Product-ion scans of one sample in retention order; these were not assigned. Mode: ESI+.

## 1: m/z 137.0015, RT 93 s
71.090   2 | 74.975   5 | 76.997   11 | 77.987   15 | 79.968   11 | 86.002   25 | 86.992   58 | 87.113   12
87.998   22 | 90.949   4 | 95.009   100 | 95.999   60 | 96.046   3 | 97.003   12 | 100.992   6 | 104.014   40
106.010   6 | 116.006   16 | 116.996   14 | 119.917   5 | 125.010   6 | 133.990   3

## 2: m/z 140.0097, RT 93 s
78.970   17 | 78.998   15 | 79.019   10 | 80.986   15 | 81.114   8 | 88.993   27 | 90.989   12 | 97.008   100
98.956   12 | 99.005   57 | 101.993   38 | 115.017   9 | 122.970   6 | 124.967   42 | 126.999   11 | 129.966   10

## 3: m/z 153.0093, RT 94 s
72.935   6 | 78.996   60 | 79.019   9 | 79.895   5 | 88.994   4 | 90.977   5 | 92.998   4 | 97.008   100
100.996   6 | 101.015   28 | 104.998   27 | 105.045   4 | 105.965   5 | 108.986   11 | 110.020   30 | 113.944   6
120.940   4 | 122.969   12 | 123.006   5 | 123.975   7 | 127.001   4 | 138.997   8 | 140.005   4 | 140.959   4
140.981   15 | 141.017   19 | 141.986   23 | 142.989   7

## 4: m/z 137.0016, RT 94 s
77.988   18 | 86.001   32 | 86.992   51 | 89.010   11 | 95.009   100 | 95.999   85 | 97.012   8 | 103.890   9
104.013   49 | 108.012   20 | 116.007   57 | 118.991   9 | 126.014   9 | 127.004   6

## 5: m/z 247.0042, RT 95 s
74.938   4 | 79.021   3 | 90.903   10 | 97.008   9 | 109.981   5 | 124.999   18 | 125.976   5 | 126.925   5
127.984   5 | 140.998   30 | 143.012   34 | 143.984   26 | 145.992   4 | 150.980   3 | 153.894   16 | 155.895   5
157.012   5 | 158.978   3 | 159.007   100 | 167.020   3 | 168.919   15 | 168.992   33 | 171.906   46 | 171.978   5
186.930   44 | 187.001   62 | 189.916   11 | 204.941   3

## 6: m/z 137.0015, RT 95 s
76.995   11 | 77.987   45 | 78.979   4 | 79.016   4 | 86.004   29 | 86.942   4 | 86.993   69 | 87.066   4
87.080   3 | 87.993   6 | 94.870   3 | 95.009   91 | 95.998   100 | 97.003   6 | 102.952   3 | 104.015   26
105.008   9 | 105.066   2 | 105.981   5 | 108.009   8 | 108.949   3 | 109.990   5 | 116.006   8 | 118.926   2
118.950   3 | 120.961   5 | 125.013   7

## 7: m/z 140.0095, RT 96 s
80.990   17 | 88.997   14 | 95.932   11 | 95.980   9 | 96.983   12 | 97.008   100 | 99.006   26 | 107.965   12
108.970   11 | 108.987   8 | 113.979   15 | 117.011   18 | 119.013   10 | 124.961   18 | 125.974   8 | 127.950   9
127.978   14

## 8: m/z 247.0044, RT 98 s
87.906   3 | 90.903   7 | 91.901   3 | 99.009   6 | 108.908   5 | 109.979   3 | 124.982   3 | 125.003   19
125.973   8 | 126.924   4 | 140.994   14 | 141.017   8 | 141.989   4 | 143.011   20 | 143.984   27 | 153.893   17
159.008   100 | 168.918   13 | 168.992   24 | 171.905   34 | 171.977   7 | 172.031   3 | 172.948   3 | 186.927   33
187.003   35 | 187.924   3 | 189.912   13 | 204.938   6

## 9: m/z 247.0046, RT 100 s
87.907   6 | 109.978   6 | 110.933   4 | 125.001   27 | 125.970   11 | 125.994   4 | 126.075   3 | 126.921   3
140.998   22 | 142.974   3 | 142.993   8 | 143.012   63 | 143.982   31 | 149.947   3 | 153.894   24 | 157.012   7
159.006   100 | 160.007   5 | 166.996   6 | 168.918   26 | 168.992   28 | 171.907   36 | 175.002   4 | 181.011   3
186.928   63 | 187.002   68 | 189.914   12 | 204.938   12

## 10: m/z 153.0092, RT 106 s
78.997   55 | 79.017   7 | 88.991   22 | 90.948   11 | 90.970   6 | 97.008   100 | 101.015   16 | 104.995   13
106.975   12 | 106.986   11 | 108.957   6 | 108.987   31 | 109.010   13 | 110.018   16 | 114.002   9 | 116.909   7
118.016   50 | 120.992   7 | 123.007   16 | 123.978   11 | 124.986   7 | 127.001   6 | 132.014   13 | 139.003   8
140.978   40 | 141.017   69 | 142.994   16 | 150.963   7

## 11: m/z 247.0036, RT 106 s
90.905   20 | 90.976   4 | 98.107   5 | 108.912   13 | 109.979   6 | 123.004   3 | 125.002   22 | 126.920   5
138.996   3 | 140.997   14 | 142.976   7 | 143.012   51 | 143.984   29 | 148.082   4 | 153.894   34 | 157.020   4
159.007   100 | 161.993   6 | 168.917   22 | 168.990   51 | 171.904   53 | 171.974   6 | 186.930   46 | 186.973   8
187.002   70 | 189.915   10 | 191.907   3 | 204.939   4

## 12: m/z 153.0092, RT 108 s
76.965   7 | 78.996   36 | 87.907   8 | 88.995   6 | 90.947   10 | 97.006   100 | 99.007   13 | 101.013   27
104.959   6 | 104.995   36 | 105.995   7 | 106.975   8 | 108.993   16 | 109.011   33 | 110.024   8 | 111.851   13
118.016   30 | 120.986   11 | 122.974   12 | 123.005   41 | 123.977   8 | 127.001   13 | 132.008   24 | 138.999   16
140.980   28 | 141.016   39 | 141.989   14 | 150.957   9

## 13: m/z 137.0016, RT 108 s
77.987   11 | 78.984   4 | 79.019   6 | 80.066   2 | 81.994   5 | 86.002   27 | 86.992   75 | 87.927   6
89.997   6 | 90.979   5 | 95.009   100 | 95.047   2 | 95.998   91 | 97.002   15 | 97.988   2 | 98.995   7
100.999   5 | 104.014   55 | 105.015   5 | 107.001   4 | 108.013   9 | 112.012   4 | 116.004   15 | 117.008   5
120.961   4 | 125.019   6

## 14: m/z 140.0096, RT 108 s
80.989   32 | 88.993   7 | 89.993   6 | 93.970   8 | 96.005   5 | 96.969   5 | 97.007   39 | 99.002   100
101.995   9 | 106.969   5 | 110.008   12 | 115.018   5 | 117.014   6 | 119.014   6 | 122.950   4 | 122.985   5
123.979   6 | 124.965   13 | 125.956   13

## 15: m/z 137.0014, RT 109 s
74.012   4 | 74.974   4 | 76.998   3 | 77.987   25 | 79.019   2 | 79.046   2 | 86.003   24 | 86.992   62
87.923   4 | 87.999   3 | 88.997   3 | 95.009   78 | 95.113   4 | 95.998   100 | 97.002   3 | 97.045   3
99.006   3 | 104.014   58 | 107.007   3 | 108.995   3 | 112.995   2 | 116.005   25 | 116.965   2 | 116.996   3
118.946   3 | 120.966   2 | 125.010   3 | 126.010   4

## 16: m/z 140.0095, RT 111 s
78.995   8 | 79.022   10 | 80.992   6 | 88.990   5 | 97.007   100 | 99.004   61 | 101.993   32 | 104.958   7
108.990   10 | 120.990   7 | 122.976   17 | 124.967   27 | 125.972   21 | 129.968   5

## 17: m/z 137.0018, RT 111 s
74.010   11 | 77.986   46 | 86.004   19 | 86.992   55 | 87.112   3 | 87.994   4 | 88.024   4 | 95.009   100
95.998   68 | 97.003   9 | 98.002   5 | 99.006   4 | 100.915   2 | 101.999   3 | 104.015   41 | 108.008   3
109.980   5 | 116.005   13

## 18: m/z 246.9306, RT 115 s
90.905   7 | 97.007   7 | 108.913   6 | 109.977   3 | 110.134   4 | 117.918   4 | 125.001   18 | 125.975   7
126.903   3 | 126.917   5 | 139.004   3 | 140.995   12 | 143.013   55 | 143.982   29 | 144.015   4 | 145.926   4
148.914   3 | 153.894   16 | 159.007   100 | 161.997   5 | 168.917   21 | 168.991   22 | 171.905   46 | 176.977   3
186.928   69 | 187.003   56 | 189.915   12 | 204.940   5

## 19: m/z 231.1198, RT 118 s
70.942   2 | 74.931   15 | 90.903   2 | 96.992   2 | 102.972   2 | 110.911   3 | 110.952   3 | 126.091   2
132.969   2 | 135.925   2 | 140.959   2 | 147.924   2 | 152.945   9 | 155.888   2 | 155.931   2 | 157.002   2
161.004   2 | 161.024   3 | 170.079   3 | 170.954   8 | 173.898   1 | 178.979   2 | 181.060   2 | 188.919   1
188.966   10 | 190.933   2 | 222.032   2 | 231.121   100

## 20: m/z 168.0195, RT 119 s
70.958   13 | 79.021   7 | 83.995   9 | 85.974   7 | 86.014   16 | 88.010   33 | 92.947   15 | 92.993   14
100.001   95 | 101.005   46 | 101.998   57 | 102.969   12 | 102.994   13 | 104.017   12 | 108.017   100 | 109.006   30
110.006   27 | 111.004   50 | 112.014   7 | 117.026   9 | 120.979   12 | 121.977   8 | 133.909   7 | 134.919   8
138.020   68 | 138.993   17 | 152.000   29 | 155.955   11

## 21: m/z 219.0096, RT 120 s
78.995   3 | 87.001   5 | 88.992   4 | 97.007   16 | 97.991   5 | 110.984   4 | 116.910   4 | 117.011   3
120.980   4 | 122.986   9 | 125.968   6 | 128.947   6 | 133.890   5 | 134.960   5 | 140.998   17 | 141.997   3
143.982   41 | 144.079   3 | 144.970   4 | 145.977   3 | 149.001   4 | 152.964   6 | 155.017   4 | 158.977   15
159.007   100 | 174.953   5 | 176.988   5 | 193.021   3

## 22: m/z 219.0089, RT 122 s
90.980   2 | 91.987   3 | 97.005   4 | 99.005   12 | 103.924   3 | 122.981   3 | 125.969   6 | 127.008   4
136.951   3 | 140.993   9 | 142.972   3 | 143.914   3 | 143.982   29 | 144.970   9 | 145.977   4 | 148.900   5
148.991   3 | 157.008   6 | 158.954   10 | 159.007   100 | 161.012   3 | 161.989   4 | 162.988   3 | 200.999   4
201.077   5 | 219.008   4

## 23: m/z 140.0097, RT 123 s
78.995   83 | 80.989   15 | 89.992   11 | 90.988   10 | 97.008   100 | 99.002   30 | 100.994   11 | 104.956   14
109.974   13 | 110.996   9 | 117.019   11 | 120.018   9 | 122.969   19 | 124.968   38 | 125.972   34

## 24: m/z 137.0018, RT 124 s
71.008   4 | 74.975   2 | 76.996   4 | 77.987   21 | 86.003   26 | 86.110   4 | 86.992   43 | 87.059   3
87.982   4 | 87.996   5 | 95.009   100 | 95.106   3 | 95.132   3 | 95.998   56 | 96.999   7 | 100.979   3
104.014   55 | 106.997   3 | 115.864   3 | 116.006   12 | 118.991   2 | 120.959   6 | 125.011   10

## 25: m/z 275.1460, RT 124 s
90.937   6 | 97.008   7 | 109.953   8 | 116.979   6 | 118.929   6 | 123.004   10 | 125.020   8 | 130.068   6
134.919   6 | 137.930   7 | 137.968   6 | 141.011   7 | 157.011   11 | 170.907   6 | 174.982   6 | 176.111   6
183.029   7 | 185.007   13 | 187.009   7 | 194.984   8 | 196.858   10 | 196.979   6 | 210.879   7 | 211.059   10
213.006   6 | 215.007   9 | 229.133   7 | 275.146   100

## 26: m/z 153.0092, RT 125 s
78.993   39 | 92.059   9 | 97.009   100 | 101.016   13 | 104.959   5 | 104.994   16 | 106.974   6 | 107.049   9
108.957   7 | 108.990   22 | 109.011   37 | 110.012   13 | 115.017   8 | 120.945   4 | 123.007   18 | 123.972   4
124.985   8 | 125.007   6 | 125.061   15 | 126.920   6 | 139.002   15 | 140.979   35 | 141.022   26 | 141.982   14

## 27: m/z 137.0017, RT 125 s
76.999   6 | 77.987   16 | 86.003   20 | 86.992   54 | 87.034   5 | 87.066   2 | 87.928   5 | 87.996   4
95.009   100 | 95.999   75 | 104.015   14 | 107.002   7 | 107.988   6 | 116.005   43 | 118.988   4 | 120.960   5
125.013   4 | 125.998   4

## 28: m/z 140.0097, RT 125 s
71.966   15 | 78.995   8 | 80.989   34 | 88.989   18 | 90.987   21 | 92.974   13 | 97.008   100 | 98.988   12
99.003   31 | 111.952   14 | 129.969   9

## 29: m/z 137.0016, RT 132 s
70.939   3 | 74.007   4 | 77.986   22 | 78.987   7 | 79.005   5 | 80.012   3 | 86.004   52 | 86.992   100
87.085   4 | 87.121   4 | 87.929   6 | 88.001   6 | 88.116   4 | 95.009   98 | 96.000   71 | 97.004   16
99.008   5 | 104.014   65 | 105.018   4 | 108.013   4 | 108.991   4 | 113.020   5 | 116.008   22 | 116.993   5
118.997   4 | 125.012   10

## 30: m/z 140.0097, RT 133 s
77.017   7 | 78.961   9 | 78.997   43 | 79.022   8 | 80.989   19 | 87.991   4 | 88.993   31 | 92.983   11
97.009   53 | 99.004   100 | 101.992   8 | 108.987   4 | 109.007   5 | 110.983   5 | 117.011   10 | 121.955   7
122.970   4 | 122.993   3 | 124.963   51 | 125.955   11 | 125.982   7 | 127.954   2

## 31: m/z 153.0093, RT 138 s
74.983   3 | 78.997   32 | 79.021   6 | 87.904   4 | 90.979   4 | 91.104   9 | 97.007   100 | 101.014   17
104.993   27 | 105.965   4 | 108.952   3 | 108.990   11 | 109.013   11 | 110.015   15 | 118.000   5 | 120.022   5
122.969   8 | 123.007   32 | 123.980   7 | 125.012   4 | 127.001   5 | 139.001   14 | 140.005   6 | 140.983   22
141.014   15 | 141.984   5 | 142.973   3 | 150.961   10

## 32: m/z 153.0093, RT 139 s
72.933   6 | 74.931   15 | 78.981   5 | 78.996   36 | 88.993   5 | 90.947   7 | 90.980   6 | 91.094   5
92.952   5 | 97.008   100 | 101.012   12 | 104.959   5 | 104.995   16 | 108.989   10 | 110.019   10 | 115.020   4
117.963   4 | 118.017   7 | 122.969   7 | 123.010   11 | 124.006   4 | 124.985   5 | 132.013   4 | 139.002   9
140.979   19 | 141.015   8 | 141.988   4 | 142.998   4

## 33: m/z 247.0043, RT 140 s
90.880   3 | 90.901   19 | 92.899   7 | 97.008   8 | 109.975   7 | 110.911   4 | 125.000   21 | 125.971   9
126.925   6 | 134.980   3 | 140.996   26 | 141.016   7 | 142.978   4 | 143.012   45 | 143.983   40 | 144.936   8
153.894   36 | 157.012   10 | 159.007   100 | 168.918   39 | 168.991   35 | 171.903   58 | 171.977   5 | 177.016   5
186.928   80 | 187.001   83 | 189.917   23 | 204.940   6

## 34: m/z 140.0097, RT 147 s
78.995   25 | 80.992   12 | 87.992   9 | 88.991   7 | 95.961   7 | 97.007   100 | 99.004   60 | 101.991   9
102.996   9 | 106.991   10 | 110.006   18 | 110.983   7 | 111.981   7 | 113.020   6 | 119.010   9 | 120.992   6
122.966   8 | 122.984   9 | 123.015   10 | 124.964   17 | 125.001   14 | 125.974   4 | 127.950   4 | 127.972   6
131.993   9 | 133.990   8

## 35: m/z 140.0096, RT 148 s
78.995   16 | 79.019   5 | 79.974   4 | 80.989   17 | 88.995   12 | 95.961   5 | 97.007   100 | 99.004   47
103.982   5 | 106.953   11 | 108.970   6 | 109.979   7 | 110.010   14 | 111.953   4 | 116.966   6 | 116.994   5
118.994   11 | 122.947   6 | 123.968   5 | 124.966   31 | 125.000   3 | 125.974   13 | 127.959   7 | 129.966   5

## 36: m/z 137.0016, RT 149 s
70.997   4 | 73.981   5 | 74.975   6 | 76.989   4 | 77.988   34 | 78.011   3 | 78.992   9 | 80.008   3
86.003   38 | 86.992   91 | 87.928   5 | 87.980   3 | 90.947   4 | 91.975   4 | 95.008   98 | 95.999   100
97.005   11 | 99.006   6 | 100.945   3 | 102.010   3 | 104.014   64 | 105.002   4 | 106.995   3 | 107.991   14
109.987   3 | 116.005   16 | 118.944   4 | 125.010   7

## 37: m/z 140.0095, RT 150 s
76.961   7 | 78.958   8 | 78.991   27 | 79.021   6 | 80.992   15 | 87.998   9 | 88.992   11 | 97.007   100
99.004   70 | 104.969   16 | 109.971   9 | 110.012   16 | 115.001   5 | 117.007   7 | 122.988   10 | 123.985   5
124.964   21 | 125.970   19 | 126.982   6 | 127.948   4

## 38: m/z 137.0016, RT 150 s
74.008   6 | 75.014   2 | 76.998   15 | 77.987   21 | 78.072   3 | 86.002   35 | 86.993   82 | 87.994   6
89.999   4 | 93.023   3 | 95.009   95 | 95.088   2 | 95.999   100 | 97.000   15 | 99.005   5 | 100.129   2
102.953   4 | 103.986   3 | 104.014   37 | 107.009   2 | 115.918   2 | 116.005   22 | 116.994   6 | 118.946   8
118.993   3 | 119.918   2 | 123.948   3

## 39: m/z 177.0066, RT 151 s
76.995   3 | 77.991   3 | 86.003   29 | 86.028   3 | 86.995   12 | 87.997   7 | 91.054   4 | 95.008   100
96.005   39 | 97.003   11 | 98.003   3 | 104.014   51 | 105.013   16 | 107.001   3 | 108.993   6 | 116.006   24
117.004   16 | 118.001   12 | 125.010   8 | 126.009   6 | 138.003   3 | 146.007   8 | 147.007   12 | 159.002   2

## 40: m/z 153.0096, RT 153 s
78.997   61 | 87.906   12 | 88.993   5 | 89.904   7 | 90.933   6 | 90.948   20 | 90.999   8 | 97.007   100
101.015   7 | 104.998   17 | 107.983   5 | 108.961   4 | 108.990   32 | 109.012   6 | 109.961   4 | 118.001   8
118.985   7 | 123.012   26 | 124.984   6 | 132.013   18 | 135.927   5 | 139.001   7 | 140.980   21 | 141.016   43
141.937   4 | 141.990   6 | 142.991   5 | 148.014   6

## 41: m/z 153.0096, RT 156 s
78.013   9 | 78.997   41 | 79.021   14 | 83.992   11 | 87.910   13 | 88.994   9 | 90.950   9 | 90.981   39
97.006   100 | 100.005   12 | 101.014   46 | 104.958   13 | 104.996   62 | 105.046   9 | 105.949   9 | 106.990   17
110.019   43 | 115.014   11 | 122.969   19 | 123.007   85 | 123.981   9 | 124.987   10 | 125.942   10 | 132.014   13
139.003   21 | 140.980   37 | 141.015   38 | 141.987   39

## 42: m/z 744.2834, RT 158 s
73.028   26 | 79.021   100 | 109.029   28 | 113.025   28 | 163.148   47 | 187.153   51 | 189.013   28 | 189.163   29
201.169   26 | 205.159   40 | 217.158   34 | 219.172   24 | 249.025   26 | 300.083   32 | 393.319   39 | 405.312   24
423.333   31 | 427.722   24 | 436.710   23 | 445.726   25 | 451.322   32 | 452.337   31 | 467.115   53 | 469.336   29
505.346   28 | 520.250   27 | 617.271   51 | 617.776   30

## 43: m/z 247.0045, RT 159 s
80.989   4 | 90.900   10 | 92.896   4 | 97.007   3 | 103.984   4 | 109.980   12 | 124.092   5 | 124.970   4
125.001   26 | 126.980   3 | 135.889   4 | 140.996   31 | 143.012   82 | 143.983   64 | 153.891   10 | 154.901   4
159.006   100 | 160.010   8 | 161.997   4 | 168.917   23 | 168.990   34 | 171.905   14 | 171.979   6 | 177.018   4
186.931   20 | 187.003   80 | 189.007   3 | 189.918   6

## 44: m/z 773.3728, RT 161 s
71.049   16 | 79.020   97 | 83.048   16 | 85.029   53 | 95.049   26 | 97.064   56 | 99.044   14 | 113.060   75
127.038   20 | 129.053   28 | 145.051   19 | 145.085   39 | 147.063   21 | 147.118   14 | 234.994   44 | 275.115   52
277.001   87 | 295.014   14 | 301.002   15 | 325.217   41 | 335.200   29 | 353.210   86 | 354.220   19 | 363.039   15
371.222   56 | 372.221   15 | 389.232   100 | 411.027   19

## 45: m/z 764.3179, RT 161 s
71.049   9 | 85.027   22 | 129.054   22 | 147.067   12 | 189.009   6 | 189.164   7 | 201.007   12 | 201.169   10
203.183   7 | 215.181   7 | 219.017   19 | 237.028   37 | 255.038   9 | 261.025   18 | 279.039   100 | 280.039   8
335.029   13 | 347.067   13 | 395.050   11 | 407.088   14 | 425.101   14 | 481.086   32 | 541.111   50 | 567.124   8
725.319   87 | 725.819   57 | 726.323   22 | 726.819   9

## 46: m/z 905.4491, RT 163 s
79.020   28 | 107.085   12 | 119.086   14 | 133.101   13 | 147.118   11 | 159.116   12 | 175.149   15 | 177.164   16
187.149   26 | 189.164   33 | 199.149   11 | 201.164   44 | 203.179   14 | 205.159   20 | 213.163   17 | 215.178   17
219.175   23 | 235.170   17 | 247.170   14 | 389.321   14 | 407.332   75 | 408.334   17 | 409.347   19 | 435.328   40
453.336   100 | 454.340   30 | 615.393   58 | 616.397   15

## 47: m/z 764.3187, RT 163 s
85.027   22 | 109.101   8 | 129.054   16 | 201.010   11 | 201.163   7 | 203.181   6 | 219.019   17 | 237.029   37
255.044   10 | 261.030   18 | 271.057   9 | 273.029   6 | 279.004   7 | 279.038   61 | 280.040   7 | 305.051   6
335.029   6 | 347.070   9 | 395.050   15 | 425.096   8 | 481.086   20 | 498.152   7 | 541.105   28 | 542.113   7
725.320   100 | 725.817   38 | 726.322   17 | 726.824   10

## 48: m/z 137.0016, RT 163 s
70.971   3 | 74.014   5 | 77.987   18 | 86.003   18 | 86.993   68 | 87.929   3 | 87.998   7 | 89.997   4
91.859   2 | 95.009   100 | 95.998   67 | 96.105   2 | 96.999   18 | 98.985   3 | 99.003   7 | 104.016   30
106.998   8 | 113.023   8 | 116.006   19 | 116.990   4 | 118.945   3 | 125.011   6

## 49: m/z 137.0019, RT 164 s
74.944   10 | 74.975   6 | 76.997   9 | 77.988   44 | 78.013   5 | 78.046   5 | 78.992   10 | 79.982   6
86.002   36 | 86.992   82 | 87.932   5 | 87.998   22 | 93.981   4 | 95.010   68 | 95.998   100 | 97.004   8
97.990   6 | 102.951   9 | 104.014   43 | 105.001   4 | 107.000   5 | 108.009   7 | 113.020   4 | 116.006   41
120.939   4 | 125.012   12

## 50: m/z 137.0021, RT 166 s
76.996   2 | 77.987   24 | 78.986   3 | 86.001   31 | 86.993   71 | 87.994   9 | 90.003   3 | 95.009   100
95.999   66 | 97.003   7 | 98.999   4 | 100.984   2 | 102.954   4 | 104.015   57 | 105.011   4 | 116.006   8
117.003   4 | 117.986   3 | 118.948   4

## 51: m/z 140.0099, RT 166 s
78.996   26 | 79.012   18 | 80.990   34 | 81.014   7 | 88.986   11 | 89.990   11 | 97.007   100 | 98.976   17
99.002   88 | 102.001   13 | 105.995   9 | 109.011   13 | 109.979   10 | 113.017   16 | 119.012   14 | 124.965   77
126.979   13 | 127.945   9

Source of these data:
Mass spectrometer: Maxis II HD Bruker q-TOF
Run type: standard
Data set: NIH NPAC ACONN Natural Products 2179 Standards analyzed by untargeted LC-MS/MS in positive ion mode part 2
